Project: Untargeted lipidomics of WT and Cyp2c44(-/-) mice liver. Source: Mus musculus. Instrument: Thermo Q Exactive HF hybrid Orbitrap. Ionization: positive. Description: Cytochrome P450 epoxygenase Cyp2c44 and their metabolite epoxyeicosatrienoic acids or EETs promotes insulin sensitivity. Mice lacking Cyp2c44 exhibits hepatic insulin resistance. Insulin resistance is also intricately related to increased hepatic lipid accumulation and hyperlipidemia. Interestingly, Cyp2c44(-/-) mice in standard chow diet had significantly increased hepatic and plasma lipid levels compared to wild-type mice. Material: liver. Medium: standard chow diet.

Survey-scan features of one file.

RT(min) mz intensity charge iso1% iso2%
1.32 922.8016 1.4e6 - - -
1.32 828.8110 1.4e6 - - -
1.32 232.8965 1.2e6 - - -
1.32 436.8581 1.0e6 - - -
1.32 896.7989 1.0e6 - - -
1.32 331.2339 9.8e5 - - -
1.32 990.7878 9.8e5 - - -
1.32 668.8707 9.1e5 - - -
1.32 504.8453 9.0e5 - - -
1.34 202.1798 1.6e6 - - -
1.34 283.2128 1.3e6 - - -
1.34 368.8711 1.0e6 - - -
1.36 210.0500 1.9e6 - - -
1.36 214.1411 1.7e6 - - -
1.36 212.1756 1.7e6 - - -
1.36 287.2077 1.7e6 - - -
1.36 291.0699 1.7e6 - - -
1.36 316.9845 1.3e6 - - -
1.36 312.0405 1.3e6 - - -
1.36 346.0248 8.8e5 - - -
1.39 217.1047 4.8e6 1 9 -
1.39 299.2078 4.1e6 - - -
1.41 321.1900 1.2e6 - - -
1.41 233.0787 9.6e5 - - -
1.43 343.2340 2.2e6 - - -
1.43 200.1450 1.7e6 - - -
1.44 295.1152 5.4e6 1 16 -
1.44 311.0892 4.3e6 1 13 -
1.44 299.0892 2.9e6 - - -
1.44 223.0941 8.9e5 - - -
1.46 277.1635 7.8e6 - - -
1.46 255.1815 5.9e6 1 13 -
1.46 265.1047 4.6e6 - - -
1.46 283.1153 3.8e6 - - -
1.46 281.0786 3.7e6 - - -
1.46 325.1048 2.8e6 - - -
1.46 253.1047 2.4e6 - - -
1.46 325.1258 1.8e6 - - -
1.46 329.1361 1.5e6 - - -
1.46 313.1047 1.5e6 - - -
1.46 281.0994 1.4e6 - - -
1.46 235.0941 9.9e5 - - -
1.47 341.1572 7.1e6 1 15 -
1.47 279.1203 6.7e6 - - -
1.47 295.0942 5.4e6 - - -
1.47 309.1308 4.8e6 - - -
1.47 267.1207 4.8e6 - - -
1.47 357.1309 4.7e6 - - -
1.47 293.1363 4.3e6 - - -
1.47 339.1413 4.2e6 - - -
1.47 277.1046 3.9e6 - - -
1.47 337.1256 3.3e6 - - -
1.47 297.1322 3.0e6 - - -
1.47 321.1308 2.8e6 - - -
1.47 293.0785 2.8e6 - - -
1.47 353.0996 2.7e6 - - -
1.47 355.1153 2.6e6 - - -
1.47 291.1202 2.5e6 - - -
1.47 327.1204 2.2e6 - - -
1.47 309.1099 1.9e6 - - -
1.47 337.1049 1.8e6 - - -
1.47 307.0942 1.8e6 - - -
1.47 369.1309 1.8e6 - - -
1.47 371.1465 1.5e6 - - -
1.47 381.1517 1.5e6 - - -
1.47 367.1153 1.4e6 - - -
1.47 269.0786 1.3e6 - - -
1.47 369.1521 1.3e6 - - -
1.47 317.1247 1.2e6 - - -
1.47 343.1153 1.2e6 - - -
1.47 425.1779 1.1e6 - - -
1.47 261.1314 1.1e6 - - -
1.47 355.1356 1.1e6 - - -
1.47 367.1362 1.1e6 - - -
1.47 345.1308 1.1e6 - - -
1.47 341.0997 9.9e5 - - -
1.47 393.1518 9.0e5 - - -
1.48 278.1597 9.1e6 - - -
1.48 213.1119 7.4e6 1 15 -
1.48 311.1468 6.4e6 1 15 -
1.48 261.2285 6.2e6 - - -
1.48 337.1621 4.4e6 - - -
1.48 355.1736 3.4e6 - - -
1.48 348.1653 2.9e6 - - -
1.48 353.1359 2.5e6 - - -
1.48 351.1412 2.3e6 - - -
1.48 383.1676 2.3e6 - - -
1.48 283.0943 2.2e6 - - -
1.48 413.1780 1.7e6 - - -
1.48 411.1412 1.5e6 - - -
1.48 399.1413 1.4e6 - - -
1.48 390.1754 1.1e6 - - -
1.48 434.2020 1.1e6 - - -
1.48 411.1777 9.4e5 - - -
1.48 359.1344 9.3e5 - - -
1.48 275.1492 9.3e5 - - -
1.49 269.1381 8.8e6 1 15 -
1.49 286.1648 8.0e6 1 15 -
1.49 292.1753 7.2e6 1 14 -
1.49 276.1441 6.4e6 - - -
